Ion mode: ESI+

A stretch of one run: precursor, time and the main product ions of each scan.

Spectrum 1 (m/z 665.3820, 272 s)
  134.109,2
  155.089,3
  185.047,3
  187.158,2
  188.071,3
  192.091,7
  197.139,4
  201.041,5
  203.056,44
  378.245,3
  405.074,3
  425.315,3
  441.321,30
  442.332,14
  443.332,18
  443.352,6
  446.185,3
  454.232,3
  455.273,3
  485.315,26
  486.318,16
  487.326,33
  488.338,13
  492.234,3
  503.337,4
  621.387,12
  622.401,5
  665.379,100

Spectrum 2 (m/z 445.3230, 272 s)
  81.074,32
  91.059,92
  93.072,57
  105.075,100
  115.059,28
  119.089,89
  131.093,88
  133.107,49
  141.078,35
  142.085,46
  143.089,85
  145.106,95
  157.108,46
  167.091,28
  169.107,50
  171.123,47
  181.104,54
  182.114,29
  183.121,50
  185.135,71
  193.110,40
  195.120,32
  197.139,30
  207.124,41
  209.139,65
  219.128,31
  223.152,38
  261.173,37

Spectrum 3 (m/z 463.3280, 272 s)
  79.059,31
  81.073,24
  91.058,48
  93.075,100
  95.090,54
  105.074,63
  107.089,49
  117.074,20
  119.092,38
  129.076,26
  131.092,63
  133.105,48
  143.090,63
  145.105,66
  147.123,22
  157.101,58
  159.122,24
  165.072,33
  170.109,36
  171.121,68
  183.122,50
  185.139,45
  187.159,39
  189.168,33
  223.156,43
  237.191,31
  261.171,28
  347.829,34

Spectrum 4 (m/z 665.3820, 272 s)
  95.083,8
  105.072,4
  120.081,5
  133.105,4
  157.106,4
  161.097,6
  171.121,13
  193.105,4
  203.059,82
  204.071,6
  407.230,4
  441.327,41
  442.321,4
  442.343,4
  443.327,6
  443.346,7
  444.331,15
  459.334,10
  485.315,46
  486.316,24
  487.329,31
  488.084,6
  488.342,13
  503.320,6
  504.341,6
  621.386,22
  622.385,7
  665.383,100

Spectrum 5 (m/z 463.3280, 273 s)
  79.057,46
  91.055,68
  93.073,53
  95.089,72
  105.075,72
  107.090,75
  119.090,82
  121.103,26
  129.073,58
  131.092,56
  132.093,25
  133.105,50
  142.082,34
  143.087,71
  145.107,37
  147.123,39
  156.099,29
  157.106,27
  171.122,100
  173.136,33
  182.123,26
  183.121,90
  185.136,28
  195.123,62
  197.142,45
  199.154,31
  223.144,28
  225.173,30

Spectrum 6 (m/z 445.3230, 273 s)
  77.044,29
  91.058,71
  93.072,38
  95.090,26
  105.074,100
  107.091,25
  117.075,28
  119.089,48
  129.075,38
  131.091,53
  133.107,26
  143.089,60
  145.106,68
  155.090,40
  156.095,30
  157.106,39
  159.123,29
  167.089,24
  169.107,41
  171.125,38
  181.107,49
  183.122,49
  185.137,29
  193.108,27
  195.125,58
  196.968,24
  197.140,29
  221.139,38

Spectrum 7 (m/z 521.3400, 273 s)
  70.033,8
  72.082,10
  84.085,7
  118.114,10
  125.096,14
  132.113,17
  137.074,58
  138.100,31
  183.125,9
  217.022,7
  269.185,9
  285.185,7
  308.121,15
  309.127,23
  341.219,11
  407.794,7
  408.263,7
  443.834,7
  451.986,9
  459.329,24
  459.351,25
  459.372,9
  475.367,11
  477.350,100
  478.339,17
  497.381,7
  503.325,9
  521.345,51

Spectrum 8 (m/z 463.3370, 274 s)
  79.059,64
  91.058,53
  93.073,44
  95.090,28
  105.074,76
  107.088,23
  117.072,52
  119.089,61
  129.077,34
  143.091,61
  145.109,100
  147.121,45
  155.096,57
  157.106,27
  159.120,27
  169.103,24
  171.123,77
  173.138,34
  181.104,23
  183.125,42
  185.138,62
  187.154,40
  189.161,26
  195.124,34
  197.139,46
  210.144,31
  211.150,41
  225.169,30

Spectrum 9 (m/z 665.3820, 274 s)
  81.072,8
  105.075,7
  107.087,8
  119.089,12
  123.122,8
  185.140,16
  186.128,7
  201.047,9
  203.061,93
  204.226,9
  205.123,9
  211.154,7
  249.180,7
  386.312,8
  441.328,71
  442.320,27
  443.353,15
  444.343,14
  457.308,8
  485.310,53
  486.320,18
  487.324,54
  487.357,17
  488.346,10
  603.373,12
  621.393,34
  622.394,15
  665.380,100

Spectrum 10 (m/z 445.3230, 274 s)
  91.057,100
  93.075,95
  95.089,33
  105.075,88
  107.090,40
  117.077,50
  119.088,54
  121.107,28
  129.073,33
  131.091,75
  143.092,45
  145.105,77
  155.089,75
  157.104,33
  159.121,60
  167.091,24
  171.123,34
  179.085,26
  181.118,50
  182.117,26
  183.124,78
  195.121,39
  197.138,28
  207.124,33
  209.140,35
  219.125,28
  235.154,36
  261.178,25

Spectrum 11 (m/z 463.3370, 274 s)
  91.058,77
  93.073,100
  95.089,45
  105.077,26
  109.106,35
  119.093,49
  128.065,40
  129.077,34
  131.091,25
  133.102,32
  143.091,47
  145.107,87
  147.121,22
  157.107,45
  159.124,58
  169.105,48
  171.123,25
  172.122,52
  173.135,24
  182.115,30
  183.121,32
  185.137,34
  196.134,25
  197.143,25
  209.139,24
  213.173,21
  324.211,22
  347.836,62

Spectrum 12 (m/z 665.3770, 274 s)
  133.099,20
  138.066,10
  145.104,8
  185.134,8
  203.054,91
  203.068,28
  223.155,9
  236.069,7
  267.121,7
  293.193,9
  375.291,13
  441.321,75
  442.326,38
  443.336,15
  458.012,14
  485.310,68
  486.312,9
  487.329,73
  488.333,29
  503.337,6
  504.321,9
  521.093,10
  547.746,9
  603.371,12
  621.383,34
  621.435,8
  622.406,18
  665.375,100

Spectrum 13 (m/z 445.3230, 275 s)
  81.076,17
  91.060,43
  93.074,35
  95.089,35
  105.073,100
  107.091,19
  119.089,50
  129.071,16
  131.092,48
  133.108,47
  141.075,20
  143.089,54
  145.107,83
  155.093,50
  156.104,20
  157.109,35
  159.122,35
  169.108,20
  170.109,21
  171.124,34
  183.123,23
  195.125,56
  197.138,34
  208.135,17
  209.139,28
  221.140,31
  222.144,26
  235.158,16

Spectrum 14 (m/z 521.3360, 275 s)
  84.049,7
  86.099,19
  107.052,6
  127.064,6
  137.072,19
  137.082,6
  138.096,46
  138.992,12
  139.103,7
  144.970,7
  208.066,6
  230.098,6
  267.265,9
  292.258,13
  309.193,7
  311.987,8
  343.886,7
  389.249,7
  407.271,7
  407.799,6
  426.794,18
  443.816,6
  459.329,25
  459.358,10
  477.347,100
  478.328,10
  478.353,27
  479.354,19

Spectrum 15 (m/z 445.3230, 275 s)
  81.073,29
  91.061,50
  93.074,71
  99.083,22
  105.074,86
  117.075,32
  131.091,79
  133.104,34
  142.079,20
  143.088,42
  145.108,100
  155.091,46
  157.108,24
  159.125,27
  169.105,48
  173.140,22
  181.110,55
  183.121,47
  195.126,41
  197.137,38
  208.131,24
  234.147,26
  235.158,25
  261.168,23
  275.185,23
  303.218,21
  347.828,29
  445.318,26

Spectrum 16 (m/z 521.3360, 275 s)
  71.091,7
  105.075,12
  121.109,9
  138.071,7
  138.104,18
  139.099,22
  143.097,8
  189.982,7
  209.164,8
  214.042,15
  218.108,9
  267.116,16
  292.271,11
  323.128,10
  374.302,7
  407.273,7
  410.407,7
  440.352,11
  459.308,16
  459.326,9
  459.340,7
  468.299,8
  477.341,100
  477.457,10
  478.323,8
  478.361,8
  479.341,13
  521.336,85

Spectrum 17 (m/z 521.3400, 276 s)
  83.089,7
  88.044,7
  93.067,6
  94.076,8
  137.064,11
  137.072,6
  138.073,15
  138.097,90
  173.109,9
  184.079,8
  185.165,6
  232.877,8
  240.148,8
  267.155,10
  291.107,10
  406.266,10
  407.264,11
  407.284,7
  408.282,10
  408.811,12
  410.298,7
  459.337,41
  460.329,14
  477.268,9
  477.346,100
  478.351,13
  479.353,19
  521.343,76

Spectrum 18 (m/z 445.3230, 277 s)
  91.057,38
  93.072,45
  105.073,30
  106.079,32
  119.088,40
  121.108,23
  129.073,24
  131.088,100
  132.089,22
  133.118,22
  141.070,35
  145.104,79
  155.090,25
  156.095,26
  157.105,34
  167.089,21
  169.104,24
  171.120,35
  179.086,21
  181.093,33
  183.123,48
  191.122,20
  208.130,35
  209.137,30
  223.149,26
  247.161,29
  249.177,28
  347.825,23

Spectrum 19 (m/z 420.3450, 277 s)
  80.051,7
  81.037,5
  81.073,7
  82.068,13
  83.090,5
  84.046,6
  84.084,7
  85.031,20
  87.048,5
  91.062,6
  95.090,14
  97.109,5
  99.049,8
  110.065,22
  112.054,4
  117.060,9
  129.062,6
  146.085,62
  147.089,10
  164.097,100
  165.104,13
  176.986,6
  182.110,16
  186.142,4
  238.249,6
  256.282,13
  257.279,13
  351.240,8

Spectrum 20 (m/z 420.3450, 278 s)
  69.036,5
  71.055,6
  81.081,4
  82.071,8
  84.048,8
  85.032,6
  92.053,5
  95.089,15
  98.100,5
  99.048,8
  104.066,4
  110.065,36
  116.069,17
  117.058,15
  121.115,4
  128.078,8
  131.086,15
  146.086,65
  164.096,100
  179.186,4
  182.109,21
  217.142,6
  234.148,4
  256.274,20
  335.836,4
  366.316,7
  380.260,5
  385.333,4

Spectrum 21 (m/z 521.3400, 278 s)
  85.108,6
  86.103,7
  94.078,9
  99.086,6
  109.103,6
  125.026,6
  135.124,9
  138.096,37
  166.104,6
  172.070,6
  183.111,7
  188.073,6
  212.874,6
  240.243,15
  248.108,9
  249.122,6
  261.163,6
  306.224,5
  308.135,10
  309.195,14
  378.095,7
  407.268,19
  460.334,6
  477.352,11
  479.324,7
  503.322,20
  505.363,6
  521.336,100

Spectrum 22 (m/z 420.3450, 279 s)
  67.016,5
  69.033,4
  71.094,5
  80.052,8
  82.067,6
  83.055,7
  84.048,6
  84.086,5
  85.032,10
  85.105,11
  98.070,10
  99.050,6
  107.090,4
  110.064,41
  111.047,6
  117.061,6
  128.075,16
  129.064,11
  145.104,4
  146.088,38
  147.074,15
  164.097,100
  165.110,4
  182.111,15
  229.062,6
  256.277,6
  257.259,4
  282.253,14

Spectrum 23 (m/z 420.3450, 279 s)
  60.050,10
  69.039,12
  71.089,10
  80.052,6
  81.070,8
  83.053,6
  84.084,16
  93.075,6
  95.091,14
  103.041,6
  110.061,32
  116.073,7
  117.070,6
  125.018,8
  128.078,6
  129.062,7
  129.081,12
  131.053,7
  131.092,12
  146.084,93
  149.064,10
  164.096,100
  167.088,6
  182.110,30
  239.964,7
  256.277,49
  262.187,18
  345.830,12

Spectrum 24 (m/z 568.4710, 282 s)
  71.093,3
  81.076,8
  82.079,3
  84.086,8
  93.075,2
  95.088,2
  97.105,2
  101.036,3
  102.096,36
  103.870,2
  104.100,2
  123.122,21
  124.127,4
  128.110,7
  135.078,4
  163.151,3
  165.176,2
  311.302,100
  312.267,3
  312.302,18
  313.303,2
  335.671,2
  368.364,58
  368.698,2
  369.361,15
  394.376,5
  408.202,2
  467.770,4

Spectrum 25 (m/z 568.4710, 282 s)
  65.042,2
  75.049,2
  79.068,3
  81.071,10
  84.083,5
  95.088,3
  96.096,3
  102.095,40
  107.055,2
  112.121,3
  115.061,2
  123.122,10
  128.109,3
  150.066,3
  159.081,2
  200.133,2
  201.114,2
  271.237,6
  311.301,100
  311.707,3
  312.308,21
  312.978,2
  368.359,47
  369.366,24
  407.164,2
  407.386,2
  485.776,2
  486.763,3

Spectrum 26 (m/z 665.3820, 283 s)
  95.089,6
  144.087,8
  201.037,8
  203.060,37
  231.109,5
  237.169,5
  238.168,5
  298.093,6
  389.257,17
  423.318,5
  441.322,50
  442.304,13
  442.333,18
  443.337,10
  460.185,5
  485.306,44
  486.327,26
  487.318,13
  487.340,14
  488.335,12
  504.333,8
  553.349,6
  564.165,5
  605.386,5
  621.391,21
  622.409,11
  640.791,6
  665.381,100

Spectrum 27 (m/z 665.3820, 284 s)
  96.021,2
  128.064,2
  133.109,4
  157.109,6
  203.056,15
  203.069,4
  327.153,3
  360.243,3
  389.260,5
  390.258,3
  405.242,3
  441.323,43
  442.331,13
  443.332,5
  443.354,3
  460.336,3
  471.247,4
  485.318,47
  485.373,3
  486.302,3
  486.338,9
  487.327,16
  488.332,6
  503.326,3
  565.327,3
  621.398,25
  622.398,8
  665.386,100

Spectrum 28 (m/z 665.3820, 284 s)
  155.143,3
  189.166,3
  201.045,4
  203.059,26
  257.235,4
  331.087,6
  361.243,4
  389.252,9
  389.271,4
  391.115,4
  441.323,27
  442.329,10
  443.338,21
  444.345,8
  459.344,3
  461.350,3
  485.320,61
  486.318,9
  487.326,18
  487.356,6
  488.328,8
  489.338,4
  584.178,3
  603.410,2
  621.390,35
  622.392,12
  623.405,3
  665.382,100

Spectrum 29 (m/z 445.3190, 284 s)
  79.060,28
  93.073,85
  105.074,83
  107.087,51
  115.060,35
  119.087,26
  129.072,25
  131.091,51
  133.105,25
  143.089,32
  145.106,100
  147.117,31
  155.091,45
  156.089,43
  157.102,69
  159.121,61
  161.133,40
  169.108,24
  171.121,32
  183.121,38
  184.127,49
  185.142,27
  195.121,63
  219.123,32
  221.133,46
  318.862,26
  347.826,28
  428.293,30

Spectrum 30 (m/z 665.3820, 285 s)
  105.074,3
  116.062,3
  119.088,3
  126.032,3
  172.091,3
  203.055,29
  204.055,5
  315.390,4
  365.172,3
  389.247,3
  406.255,3
  441.328,46
  442.325,14
  443.335,5
  444.340,11
  465.658,3
  485.314,69
  486.327,13
  487.328,16
  488.335,10
  529.733,6
  530.738,3
  593.138,5
  621.391,35
  622.394,18
  623.400,3
  642.198,16
  665.384,100

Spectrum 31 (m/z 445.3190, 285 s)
  91.060,41
  93.073,62
  95.089,41
  105.074,100
  107.089,21
  119.090,26
  128.069,27
  131.090,47
  132.094,18
  133.106,42
  141.076,36
  143.091,33
  144.095,28
  145.105,78
  147.120,41
  155.093,31
  157.110,48
  158.110,19
  169.105,41
  171.124,35
  173.141,17
  195.123,35
  197.139,21
  198.148,23
  221.143,38
  235.160,29
  237.176,21
  249.171,18

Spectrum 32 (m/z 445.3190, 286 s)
  91.057,60
  93.073,56
  95.088,29
  105.078,82
  107.092,28
  115.059,27
  119.089,52
  131.089,67
  133.105,42
  145.107,100
  155.087,54
  157.108,79
  158.113,36
  163.077,51
  169.109,36
  171.123,47
  181.107,35
  182.111,42
  185.135,47
  193.107,43
  195.128,35
  197.138,71
  209.140,38
  210.143,31
  237.175,29
  302.226,27
  305.239,29
  347.828,42

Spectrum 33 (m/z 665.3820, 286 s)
  79.056,5
  83.056,9
  95.089,9
  105.072,5
  144.080,5
  197.141,5
  201.099,6
  203.059,17
  308.186,6
  372.137,7
  397.295,6
  441.329,42
  442.322,27
  443.323,8
  443.338,6
  443.352,6
  449.272,4
  467.996,5
  485.315,42
  486.313,14
  487.334,33
  488.340,6
  541.314,8
  603.365,7
  621.390,20
  621.446,5
  622.387,7
  665.384,100

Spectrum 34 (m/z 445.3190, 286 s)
  91.059,45
  93.069,38
  95.088,54
  105.074,39
  107.090,22
  117.072,22
  119.089,60
  129.074,58
  131.085,71
  133.107,40
  141.071,35
  143.088,23
  145.104,100
  147.120,35
  159.119,20
  168.091,22
  169.111,28
  171.126,27
  173.140,31
  181.108,22
  185.137,19
  197.136,35
  207.121,24
  221.139,19
  223.156,21
  236.158,21
  345.798,29
  347.828,18

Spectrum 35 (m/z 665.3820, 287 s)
  117.075,6
  119.090,4
  123.130,3
  133.104,3
  161.140,3
  203.059,15
  217.808,3
  261.162,4
  294.127,4
  331.244,5
  346.243,3
  359.230,4
  418.081,4
  441.325,44
  442.326,18
  443.335,21
  444.346,5
  473.290,3
  485.307,54
  486.313,10
  487.318,22
  487.349,6
  488.338,8
  603.384,6
  621.391,21
  622.358,3
  622.405,4
  665.382,100

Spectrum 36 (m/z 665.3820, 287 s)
  91.060,4
  101.042,3
  102.060,3
  133.106,5
  143.095,3
  145.106,5
  183.123,3
  186.073,5
  187.115,3
  201.050,12
  203.060,36
  275.096,3
  289.157,4
  293.219,4
  390.253,4
  404.230,3
  418.088,11
  441.319,37
  442.327,24
  443.339,21
  459.330,5
  485.314,47
  486.322,18
  487.319,12
  621.383,21
  622.412,4
  647.385,3
  665.384,100

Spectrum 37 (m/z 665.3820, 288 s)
  133.103,4
  143.079,4
  145.105,4
  173.139,4
  185.062,3
  201.035,3
  203.057,48
  258.232,6
  263.198,8
  308.145,3
  321.180,3
  376.067,6
  408.070,9
  422.427,3
  441.320,34
  442.323,4
  443.341,21
  444.343,6
  485.315,66
  486.319,13
  487.329,39
  488.305,3
  488.337,6
  491.216,4
  522.230,3
  621.383,34
  622.400,6
  665.377,100

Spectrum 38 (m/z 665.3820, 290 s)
  121.104,4
  132.096,4
  145.104,4
  203.059,37
  359.243,6
  389.264,4
  404.243,4
  441.319,49
  442.334,16
  443.325,13
  444.352,11
  459.343,4
  478.112,5
  485.316,59
  486.315,6
  487.314,4
  487.330,9
  487.349,7
  489.359,4
  503.315,4
  528.926,4
  604.384,4
  621.374,14
  621.409,6
  622.393,22
  623.392,6
  647.369,4
  665.377,100

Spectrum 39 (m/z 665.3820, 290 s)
  91.060,4
  95.089,2
  119.091,3
  129.082,2
  169.050,2
  203.062,11
  295.212,4
  297.103,2
  389.218,3
  390.269,2
  404.254,3
  441.323,37
  442.325,11
  443.322,8
  443.346,6
  443.358,3
  444.343,3
  485.316,25
  486.320,8
  486.343,3
  487.186,3
  487.330,16
  488.332,2
  621.390,19
  622.359,5
  622.407,6
  648.363,2
  665.383,100

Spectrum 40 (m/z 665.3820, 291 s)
  79.057,2
  107.087,2
  185.051,2
  199.149,2
  203.060,12
  337.167,2
  389.256,5
  390.752,3
  424.311,2
  441.324,50
  442.321,10
  443.167,3
  443.336,9
  444.334,3
  444.359,3
  459.338,3
  485.315,49
  486.316,14
  487.334,12
  488.329,8
  553.346,2
  603.381,2
  604.378,2
  621.393,25
  622.395,8
  623.961,3
  647.359,2
  665.380,100

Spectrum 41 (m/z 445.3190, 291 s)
  77.043,27
  81.074,35
  91.058,74
  93.074,30
  105.073,60
  107.090,36
  117.075,59
  119.091,35
  121.103,48
  128.064,41
  129.073,43
  133.109,50
  143.090,100
  145.106,75
  155.092,51
  157.105,41
  169.107,47
  171.121,91
  179.095,28
  181.105,54
  182.115,36
  183.124,38
  185.139,32
  195.123,58
  196.126,29
  197.137,33
  235.150,34
  319.173,27

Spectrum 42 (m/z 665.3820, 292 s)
  143.092,1
  153.075,1
  171.102,2
  203.060,11
  225.156,1
  360.252,1
  361.261,1
  389.256,7
  390.261,2
  404.225,2
  416.781,1
  441.323,38
  441.450,1
  442.332,16
  443.341,10
  444.344,3
  459.334,1
  471.238,2
  485.313,54
  486.314,15
  487.327,9
  488.332,3
  603.379,4
  604.390,1
  621.388,31
  622.394,8
  623.394,2
  665.381,100

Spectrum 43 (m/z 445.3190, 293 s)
  81.076,47
  91.057,86
  93.074,58
  95.089,73
  105.073,73
  107.089,66
  119.089,100
  129.066,44
  131.088,49
  133.105,31
  143.086,55
  145.107,56
  147.122,44
  155.089,44
  169.105,41
  179.092,42
  181.106,66
  183.124,39
  185.137,40
  195.120,49
  197.139,41
  206.118,32
  208.128,31
  211.157,35
  221.139,33
  223.154,50
  237.173,54
  262.174,54

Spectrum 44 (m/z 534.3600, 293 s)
  121.059,1
  137.073,30
  147.058,2
  152.035,2
  161.073,1
  163.038,2
  194.134,1
  227.969,1
  248.099,1
  255.070,2
  266.116,4
  290.106,2
  290.125,4
  308.133,13
  308.272,1
  309.130,1
  309.143,1
  309.264,1
  314.834,1
  392.248,2
  392.287,6
  396.990,1
  420.274,4
  447.311,3
  458.810,1
  476.822,2
  517.381,1
  534.365,100

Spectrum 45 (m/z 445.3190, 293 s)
  67.057,35
  91.058,54
  93.075,86
  95.088,55
  105.075,96
  107.091,32
  119.090,70
  133.105,36
  143.090,64
  145.106,100
  155.089,48
  157.105,66
  159.121,36
  166.078,32
  171.123,51
  182.111,29
  183.122,92
  185.140,67
  193.101,29
  195.124,55
  196.124,28
  207.123,34
  208.127,30
  209.136,32
  221.135,39
  233.141,29
  277.207,73
  289.201,30

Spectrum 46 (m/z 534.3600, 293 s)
  77.041,1
  120.048,1
  124.045,1
  135.083,1
  137.074,23
  138.074,1
  138.082,1
  139.071,1
  147.053,1
  152.039,1
  152.110,2
  194.047,2
  237.039,1
  248.104,2
  266.118,2
  290.122,6
  291.121,2
  308.132,12
  308.235,2
  309.137,4
  392.286,3
  420.266,1
  420.272,1
  420.295,2
  456.789,1
  471.410,1
  524.227,2
  534.366,100

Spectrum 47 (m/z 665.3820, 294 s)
  93.073,2
  131.088,3
  173.099,2
  203.058,19
  361.258,2
  389.256,6
  404.232,4
  441.324,42
  442.324,9
  443.336,11
  444.342,2
  459.334,2
  485.314,45
  486.316,11
  487.327,10
  488.347,2
  503.318,4
  504.303,2
  540.326,1
  552.375,2
  603.371,5
  604.383,2
  621.392,23
  622.395,8
  622.427,2
  623.374,6
  647.375,2
  665.382,100

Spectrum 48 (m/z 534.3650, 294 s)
  137.073,25
  152.039,1
  194.050,1
  246.131,1
  248.117,3
  249.096,1
  265.019,1
  266.113,1
  267.118,1
  290.123,3
  308.132,12
  308.342,1
  309.139,1
  332.279,1
  387.273,1
  392.287,4
  393.292,1
  402.262,1
  420.279,5
  437.306,1
  438.865,1
  456.794,1
  516.359,1
  534.365,100

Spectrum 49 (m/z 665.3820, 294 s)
  93.073,3
  203.054,19
  247.114,2
  284.699,4
  298.113,2
  327.299,2
  362.269,2
  390.252,2
  441.323,49
  442.331,18
  443.339,16
  444.341,3
  471.242,3
  472.236,2
  485.313,51
  486.316,9
  487.329,11
  488.322,2
  503.319,2
  504.327,4
  603.370,7
  603.398,3
  621.392,36
  622.368,3
  622.399,5
  623.382,2
  647.361,4
  665.378,100

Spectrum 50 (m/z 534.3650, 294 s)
  106.074,1
  107.028,1
  125.026,1
  137.073,33
  138.088,1
  138.102,1
  152.038,2
  166.051,1
  187.083,1
  194.047,3
  211.073,1
  227.133,1
  248.112,2
  266.127,2
  290.112,5
  290.349,1
  308.128,12
  309.133,1
  327.039,1
  392.284,5
  393.286,1
  393.686,1
  405.246,1
  420.274,3
  420.312,1
  474.827,3
  481.334,1
  534.364,100

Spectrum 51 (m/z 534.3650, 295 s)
  120.044,1
  137.074,31
  138.078,2
  139.087,1
  152.113,1
  153.025,1
  178.135,1
  188.091,1
  194.047,1
  248.108,3
  249.120,1
  266.127,1
  290.124,2
  291.126,2
  308.132,9
  309.126,1
  309.151,1
  361.820,1
  392.053,1
  392.102,1
  392.284,2
  420.295,1
  437.299,1
  438.289,1
  498.322,1
  516.352,1
  518.357,1
  534.365,100
